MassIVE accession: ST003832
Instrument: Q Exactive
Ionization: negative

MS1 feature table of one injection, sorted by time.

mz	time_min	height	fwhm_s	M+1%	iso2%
74.994	16.30	4.7e4	56	-	-
147.030	16.32	3.7e5	12	-	-
99.009	16.37	4.9e5	30	-	-
101.025	16.37	3.8e5	12	-	-
89.025	16.40	5.9e5	20	-	-
111.009	16.40	4.3e5	11	-	-
137.941	16.40	4.2e4	340	-	-
101.025	16.58	3.8e5	6	-	-
111.009	16.61	4.4e5	14	-	-
198.955	16.61	8.5e4	332	-	-
101.025	16.74	4.1e5	12	-	-
96.970	16.74	2.1e5	47	-	-
147.030	16.76	3.8e5	48	-	-
121.030	16.76	1.4e5	68	-	-
99.009	16.81	5.1e5	20	-	-
111.009	16.81	4.3e5	5	-	-
101.025	16.89	3.8e5	8	-	-
76.970	16.92	1.6e5	62	-	-
298.914	16.92	6.6e4	206	-	-
156.944	16.97	5.4e4	228	-	-
99.009	16.99	4.6e5	22	-	-
173.010	16.99	4.1e5	79	-	-
101.025	17.02	4.1e5	11	-	-
111.009	17.02	3.9e5	16	-	-
328.926	17.10	1.3e5	208	17	-
89.025	17.12	6.0e5	19	-	-
75.009	17.20	2.0e5	34	-	-
94.993	17.23	1.4e5	117	-	-
74.994	17.23	4.6e4	22	-	-
89.025	17.33	5.2e5	6	-	-
140.966	17.33	7.9e4	228	-	-
99.009	17.36	4.9e5	16	-	-
101.025	17.36	3.9e5	11	-	-
320.897	17.43	4.7e4	222	-	-
89.025	17.54	6.0e5	8	-	-
101.025	17.56	4.2e5	11	-	-
128.036	17.56	3.4e5	104	-	-
147.030	17.56	3.2e5	20	-	-
250.948	17.62	1.1e5	171	-	-
314.887	17.62	7.2e4	174	-	-
154.960	17.62	5.0e4	127	-	-
74.994	17.69	4.5e4	48	-	-
101.025	17.75	3.9e5	16	-	-
75.009	17.75	1.9e5	22	-	-
111.009	17.77	4.1e5	9	-	-
99.009	17.85	5.1e5	14	-	-
172.971	17.85	8.1e4	154	-	-
89.025	17.90	5.9e5	9	-	-
180.959	17.90	1.1e5	225	-	-
254.920	17.90	8.0e4	118	-	-
204.914	17.93	7.2e4	224	-	-
354.880	17.95	4.8e4	65	25	-
244.906	17.98	6.3e4	49	-	-
246.930	18.00	9.0e4	79	-	-
172.958	18.00	5.3e5	8	-	-
194.906	18.00	4.1e5	37	-	-
100.986	18.00	1.8e5	204	-	-
376.862	18.03	5.4e4	36	21	-
276.902	18.03	4.1e4	28	-	-
272.884	18.06	8.0e4	36	-	-
310.878	18.06	6.7e4	17	-	-
195.906	18.08	6.6e4	36	-	-
352.895	18.10	4.9e4	9	14	-
312.903	18.11	5.8e4	25	-	-
418.867	18.11	5.8e4	7	-	-
350.871	18.11	4.6e4	12	-	-
416.843	18.11	4.2e4	11	-	-
142.999	18.11	4.2e4	8	-	-
356.886	18.13	5.8e4	6	-	-
116.929	18.13	4.7e5	34	-	-
94.993	18.13	1.8e5	46	-	-
375.871	18.13	6.8e4	6	-	-
409.868	18.13	6.1e4	7	17	-
303.903	18.13	5.2e4	6	19	-
389.872	18.13	4.7e4	6	24	-
568.816	18.13	4.1e4	7	-	-
166.958	18.16	5.8e5	6	-	-
117.929	18.16	5.6e4	29	-	-
640.783	18.16	4.3e4	7	47	-
515.832	18.16	4.1e4	6	-	-
99.009	18.19	5.1e5	79	-	-
75.009	18.19	2.2e5	23	-	-
120.973	18.19	6.7e4	60	-	-
111.009	18.21	4.6e5	95	-	-
101.025	18.21	4.4e5	36	-	-
82.975	18.21	8.3e4	5	-	-
746.752	18.21	6.8e4	6	-	-
898.212	18.21	4.9e4	6	-	-
845.733	18.21	4.6e4	6	-	-
707.770	18.21	4.1e4	8	-	-
188.930	18.24	5.6e4	6	-	-
860.389	18.24	5.5e4	6	-	-
134.986	18.24	4.1e4	9	-	-
966.019	18.26	9.0e4	9	-	-
979.350	18.26	8.5e4	9	-	-
873.718	18.26	7.9e4	9	87	-
792.247	18.26	7.8e4	9	-	-
719.099	18.26	6.5e4	8	-	-
790.078	18.26	6.0e4	8	-	-
838.733	18.26	5.4e4	8	-	-
127.999	18.26	4.8e4	14	-	-
109.041	18.26	4.4e4	395	-	-
122.963	18.29	1.3e5	7	-	-
772.753	18.29	9.7e4	8	-	-
878.217	18.29	9.1e4	6	-	-
229.021	18.29	8.8e4	4	-	-
845.231	18.29	7.1e4	11	-	-
860.721	18.29	6.5e4	6	-	-
140.934	18.29	5.7e4	6	-	-
162.952	18.31	2.9e5	12	-	-
122.972	18.31	1.3e5	6	-	-
86.025	18.31	7.4e4	260	-	-
103.028	18.31	7.3e4	4	-	-
129.092	18.31	6.6e4	32	-	-
220.919	18.31	4.0e4	9	-	-
96.978	18.33	9.1e4	89	-	-
123.902	18.33	7.2e4	91	-	-
162.982	18.33	5.1e4	6	-	-
74.962	18.33	4.3e4	10	-	-
228.917	18.36	1.5e5	6	-	-
79.865	18.36	1.2e5	10	-	-
394.853	18.36	9.5e4	6	-	-
813.739	18.36	8.2e4	6	-	-
182.924	18.36	7.7e4	10	-	-
105.936	18.36	7.6e4	20	-	-
540.821	18.36	7.2e4	7	-	-
364.881	18.36	5.9e4	3	-	-
416.842	18.36	5.4e4	4	-	-
163.015	18.38	3.6e5	13	-	-
162.904	18.38	2.6e5	9	-	-
228.839	18.38	2.3e5	6	-	-
122.931	18.38	1.7e5	4	-	-
944.029	18.38	1.6e5	13	-	-
400.654	18.38	1.3e5	3	-	-
372.894	18.38	1.2e5	10	-	-
334.732	18.38	1.2e5	3	-	-
294.768	18.38	1.1e5	5	-	-
70.313	18.38	9.5e4	7	-	-
229.028	18.38	8.5e4	3	-	-
82.087	18.38	7.7e4	7	-	-
146.987	18.38	7.5e4	9	-	-
81.015	18.38	6.2e4	10	-	-
418.866	18.38	4.8e4	11	-	-
456.896	18.38	4.3e4	4	-	-
356.905	18.40	1.3e5	6	-	-
228.942	18.41	2.4e5	10	-	-
103.414	18.41	1.5e5	7	-	-
76.200	18.41	1.3e5	7	-	-
417.863	18.41	1.0e5	11	-	-
895.709	18.41	9.3e4	7	-	-
336.891	18.41	9.2e4	10	-	-
335.910	18.41	8.0e4	6	-	-
368.069	18.41	5.5e4	6	-	-
441.105	18.41	5.2e4	13	-	-
498.820	18.41	4.5e4	4	-	-
162.953	18.43	4.6e5	12	-	-
180.927	18.43	3.2e5	32	-	-
845.731	18.43	2.7e5	7	-	-
231.943	18.43	1.7e5	9	-	-
189.008	18.43	1.7e5	13	-	-
73.978	18.43	1.6e5	6	-	-
101.012	18.43	1.0e5	31	-	-
138.999	18.43	9.9e4	12	-	-
294.927	18.43	9.5e4	6	-	-
376.920	18.43	9.1e4	6	-	-
87.974	18.43	8.1e4	7	-	-
571.823	18.43	5.4e4	6	-	-
233.155	18.43	5.2e4	4	-	-
400.662	18.45	1.3e5	4	-	-
860.054	18.46	5.5e5	25	-	-
228.943	18.46	3.8e5	17	-	-
878.216	18.46	3.6e5	19	-	-
124.972	18.46	3.3e5	35	-	-
228.843	18.46	2.4e5	6	-	-
228.948	18.46	1.9e5	6	-	-
878.717	18.46	1.9e5	6	-	-
400.904	18.46	1.5e5	6	-	-
294.774	18.46	1.4e5	4	-	-
979.349	18.46	1.2e5	6	-	-
401.083	18.46	1.2e5	3	-	-
182.989	18.46	1.1e5	7	-	-
116.963	18.46	8.9e4	6	-	-
356.886	18.46	8.1e4	7	-	-
367.701	18.46	6.1e4	3	-	-
443.870	18.46	5.6e4	3	-	-
826.735	18.48	5.6e5	26	-	-
399.885	18.48	5.3e5	29	-	-
522.864	18.48	4.9e5	24	-	-
294.887	18.48	4.4e5	27	-	-
334.876	18.48	4.2e5	28	-	-
162.966	18.48	4.2e5	31	-	-
400.842	18.48	4.2e5	26	-	-
866.724	18.48	3.9e5	6	-	-
653.799	18.48	3.8e5	19	-	-
363.887	18.48	3.7e5	19	-	-
270.929	18.48	3.6e5	13	-	-
296.920	18.48	3.6e5	26	-	-
294.890	18.48	3.5e5	19	-	-
168.962	18.48	3.3e5	34	-	-
229.023	18.48	3.3e5	15	-	-
188.931	18.48	3.2e5	15	-	-
707.774	18.48	3.1e5	9	-	-
378.887	18.48	2.8e5	16	-	-
838.399	18.48	2.7e5	17	-	-
227.948	18.48	2.7e5	26	-	-
403.879	18.48	2.6e5	25	-	-
931.196	18.48	2.5e5	25	-	-
100.002	18.48	2.3e5	28	-	-
468.856	18.48	2.2e5	18	-	-
150.963	18.48	2.0e5	31	-	-
123.003	18.48	1.9e5	13	-	-
683.780	18.48	1.9e5	19	-	-
469.851	18.48	1.8e5	6	-	-
628.832	18.48	1.7e5	16	-	-
70.313	18.48	1.7e5	6	-	-
139.001	18.48	1.6e5	15	-	-
375.924	18.48	1.5e5	10	-	-
387.879	18.48	1.4e5	7	-	-
85.752	18.48	1.4e5	7	-	-
600.818	18.48	1.4e5	13	-	-
612.749	18.48	1.4e5	24	-	-
458.828	18.48	1.3e5	12	-	-
485.855	18.48	1.3e5	12	-	-
349.390	18.48	1.2e5	12	-	-
646.792	18.48	1.1e5	15	-	-
288.888	18.48	9.3e4	23	-	-
383.890	18.48	8.6e4	13	-	-
478.858	18.48	8.1e4	10	-	-
412.887	18.48	7.7e4	9	-	-
648.121	18.50	1.8e5	8	-	-
440.830	18.50	1.6e5	25	-	-
367.696	18.50	7.8e4	3	-	-
655.793	18.50	5.1e4	6	-	-
162.954	18.50	5.6e5	23	-	-
187.956	18.50	5.4e5	34	-	-
895.375	18.50	5.4e5	17	-	-
825.232	18.50	5.2e5	17	-	-
91.640	18.50	5.0e5	25	-	-
754.424	18.50	3.8e5	7	-	-
162.905	18.50	3.6e5	16	-	-
898.712	18.50	3.3e5	7	-	-
692.787	18.50	3.0e5	20	-	-
759.767	18.50	2.7e5	17	-	-
860.721	18.50	2.5e5	6	-	-
315.903	18.50	2.2e5	4	-	-
73.978	18.50	2.1e5	6	-	-
188.871	18.50	1.9e5	15	-	-
122.932	18.50	1.9e5	15	-	-
82.087	18.50	1.8e5	6	-	-
966.019	18.50	1.8e5	13	-	-
225.969	18.50	1.6e5	6	-	-
347.865	18.50	1.5e5	9	-	-
454.853	18.50	1.5e5	13	-	-
697.110	18.50	1.5e5	9	-	-
825.399	18.50	1.4e5	9	-	-
402.373	18.50	1.3e5	17	-	-
505.849	18.50	1.3e5	25	-	-
182.924	18.50	1.1e5	6	-	-
87.974	18.50	1.1e5	9	-	-
699.777	18.50	1.0e5	3	-	-
266.930	18.50	9.8e4	9	-	-
694.805	18.50	8.7e4	10	-	-
354.893	18.50	8.6e4	7	-	-
354.860	18.50	8.3e4	19	-	-
574.822	18.50	7.4e4	15	-	-
428.882	18.50	7.1e4	6	-	-
548.830	18.52	3.6e5	24	-	-
315.403	18.52	2.3e5	6	-	-
402.885	18.52	2.1e5	25	-	-
440.887	18.52	1.3e5	13	-	-
873.385	18.53	5.8e5	23	-	-
165.974	18.53	3.5e5	19	-	-
191.951	18.53	3.4e5	31	-	-
188.931	18.53	3.4e5	17	-	-
719.100	18.53	3.3e5	17	-	-
951.196	18.53	3.3e5	10	-	-
362.892	18.53	2.8e5	26	-	-
228.843	18.53	2.7e5	4	-	-
147.963	18.53	2.5e5	32	-	-
754.758	18.53	2.2e5	4	-	-
334.914	18.53	2.1e5	29	-	-
392.856	18.53	2.0e5	23	-	-
244.964	18.53	1.8e5	10	-	-
294.774	18.53	1.5e5	3	-	-
377.911	18.53	1.4e5	19	-	-
334.739	18.53	1.4e5	6	-	-
248.895	18.53	1.1e5	12	-	-
271.938	18.53	1.1e5	6	-	-
348.058	18.53	7.6e4	22	-	-
297.915	18.55	3.4e5	28	-	-
229.025	18.55	2.9e5	5	-	-
601.806	18.55	1.3e5	19	-	-
350.930	18.55	8.8e4	22	-	-
612.760	18.55	5.6e4	7	-	-
508.836	18.55	5.0e5	26	12	-
696.776	18.55	4.8e5	16	-	-
286.891	18.55	3.1e5	23	-	-
246.898	18.55	3.0e5	26	-	-
237.933	18.55	2.8e5	19	-	-
465.856	18.55	2.8e5	19	-	-
454.352	18.55	2.5e5	19	-	-
767.754	18.55	2.4e5	19	75	-
352.863	18.55	2.4e5	25	-	-
101.989	18.55	2.1e5	38	-	-
388.889	18.55	2.0e5	6	-	-
295.037	18.55	1.9e5	22	-	-
873.718	18.55	1.8e5	12	-	-
335.059	18.55	1.7e5	25	-	-
100.219	18.55	1.2e5	28	-	-
311.939	18.55	1.0e5	16	-	-
334.924	18.55	1.0e5	10	-	-
614.305	18.55	9.8e4	15	-	-
167.015	18.55	8.4e4	25	-	-
449.862	18.57	1.2e5	12	-	-
271.946	18.57	1.0e5	29	-	-
483.875	18.57	8.2e4	22	-	-
634.301	18.57	7.2e4	7	-	-
256.927	18.58	5.1e5	29	-	-
845.231	18.58	4.6e5	20	59	-
190.956	18.58	4.6e5	34	-	-
944.030	18.58	4.2e5	6	-	-
580.314	18.58	3.9e5	14	61	-
269.928	18.58	3.9e5	29	-	-
408.884	18.58	3.7e5	10	-	-
257.922	18.58	3.7e5	19	-	-
560.819	18.58	3.7e5	16	-	-
588.837	18.58	3.5e5	21	-	-
185.977	18.58	3.5e5	31	-	-
898.212	18.58	3.4e5	17	-	-
673.800	18.58	3.0e5	15	-	-
984.181	18.58	2.4e5	15	-	-
335.399	18.58	2.3e5	16	-	-
838.733	18.58	2.1e5	10	-	-
590.816	18.58	2.0e5	12	-	-
76.200	18.58	2.0e5	10	-	-
82.973	18.58	1.9e5	31	-	-
832.745	18.58	1.8e5	6	-	-
134.973	18.58	1.7e5	34	-	-
91.638	18.58	1.7e5	19	-	-
400.653	18.58	1.6e5	6	-	-
401.079	18.58	1.6e5	6	-	-
972.692	18.58	1.6e5	7	-	-
355.903	18.58	1.5e5	9	-	-
667.286	18.58	1.3e5	12	-	-
73.728	18.58	1.2e5	26	-	-
655.293	18.58	1.0e5	19	-	-
83.726	18.58	9.9e4	26	-	-
489.854	18.58	9.4e4	13	-	-
586.820	18.58	8.2e4	17	-	-
527.831	18.60	1.0e5	19	-	-
440.613	18.60	5.9e4	6	-	-
760.760	18.60	4.5e5	13	-	-
309.952	18.60	3.9e5	29	-	-
932.699	18.60	3.1e5	25	-	-
860.388	18.60	2.8e5	9	-	-
99.007	18.60	2.8e5	34	-	-
825.064	18.60	2.7e5	17	-	-
813.740	18.60	2.3e5	10	-	-
720.770	18.60	2.1e5	19	-	-
706.785	18.60	1.9e5	19	-	-
163.994	18.60	1.8e5	32	-	-
567.832	18.60	1.7e5	16	-	-
874.053	18.60	1.7e5	10	-	-
102.990	18.60	1.7e5	36	-	-
420.865	18.60	1.3e5	15	-	-
306.922	18.60	1.2e5	10	-	-
561.321	18.60	8.5e4	9	-	-
138.020	18.60	8.1e4	6	-	-
684.113	18.62	1.8e5	17	-	-
360.895	18.62	7.5e4	9	-	-
343.898	18.63	3.5e5	26	-	-
122.973	18.63	3.3e5	4	-	-
803.075	18.63	3.1e5	19	73	-
732.763	18.63	2.4e5	4	-	-
661.452	18.63	2.0e5	17	-	-
527.331	18.63	2.0e5	19	-	-
726.781	18.63	1.8e5	10	-	-
349.390	18.63	1.3e5	6	44	-
720.270	18.63	1.1e5	7	-	-
271.939	18.63	1.0e5	4	-	-
354.893	18.63	9.0e4	7	-	-
116.963	18.63	7.6e4	6	-	-
612.759	18.64	4.5e4	6	-	-
167.961	18.65	4.3e5	41	-	-
203.987	18.65	3.7e5	32	-	-
789.744	18.65	3.5e5	15	-	-
229.023	18.65	3.3e5	8	-	-
620.816	18.65	2.4e5	12	-	-
878.717	18.65	2.3e5	13	-	-
189.008	18.65	2.1e5	17	-	-
860.722	18.65	1.8e5	6	-	-
866.725	18.65	1.6e5	7	-	-
347.865	18.65	1.3e5	8	-	-
334.924	18.65	1.1e5	6	-	-
367.859	18.65	9.1e4	23	-	-
418.867	18.65	8.9e4	4	-	-
506.794	18.65	8.0e4	4	-	-
481.888	18.65	7.6e4	9	-	-
368.069	18.65	7.3e4	10	-	-
694.806	18.65	6.4e4	6	-	-
